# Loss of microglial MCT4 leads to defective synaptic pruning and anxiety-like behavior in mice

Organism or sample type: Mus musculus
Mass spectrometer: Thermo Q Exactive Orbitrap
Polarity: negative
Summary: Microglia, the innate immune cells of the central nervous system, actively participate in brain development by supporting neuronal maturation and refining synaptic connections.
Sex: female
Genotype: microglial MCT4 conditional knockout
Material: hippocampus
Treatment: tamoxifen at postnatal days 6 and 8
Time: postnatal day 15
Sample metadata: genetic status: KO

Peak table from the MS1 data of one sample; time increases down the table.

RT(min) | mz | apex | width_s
4.63 | 161.889 | 5.1e3 | 14
4.63 | 189.077 | 3.8e3 | 12
4.63 | 172.141 | 3.3e3 | 7
4.63 | 195.938 | 2.9e3 | 18
4.63 | 292.946 | 2.7e3 | 3
4.63 | 141.988 | 2.7e3 | 3
4.63 | 168.077 | 2.7e3 | 5
4.64 | 98.023 | 1.0e5 | 7
4.64 | 75.007 | 9.1e4 | 11
4.64 | 103.013 | 8.2e4 | 27
4.64 | 116.923 | 8.0e3 | 14
4.64 | 83.026 | 4.8e3 | 4
4.64 | 277.874 | 3.4e3 | 21
4.64 | 146.071 | 3.3e3 | 6
4.64 | 159.040 | 3.2e3 | 9
4.64 | 157.068 | 3.1e3 | 3
4.64 | 241.217 | 2.8e3 | 6
4.64 | 154.050 | 2.6e3 | 5
4.64 | 151.061 | 3.5e3 | 11
4.64 | 125.053 | 3.0e3 | 15
4.64 | 169.122 | 2.8e3 | 10
4.64 | 339.796 | 2.7e3 | 3
4.65 | 99.990 | 8.8e3 | 20
4.65 | 162.888 | 4.4e3 | 7
4.65 | 145.061 | 3.6e3 | 4
4.65 | 351.860 | 3.0e3 | 11
4.66 | 128.958 | 3.4e3 | 9
4.67 | 115.002 | 4.3e3 | 7
4.68 | 116.923 | 8.2e3 | 12
4.70 | 91.029 | 8.9e4 | 7
4.70 | 92.024 | 7.4e4 | 6
4.70 | 167.982 | 2.8e3 | 5
4.70 | 92.973 | 2.7e3 | 4
4.70 | 96.027 | 2.7e3 | 4
4.71 | 100.998 | 5.3e4 | 8
4.71 | 136.014 | 3.3e3 | 11
4.71 | 191.056 | 3.3e3 | 10
4.71 | 169.122 | 2.8e3 | 3
4.72 | 241.217 | 3.0e3 | 4
4.72 | 233.924 | 2.9e3 | 9
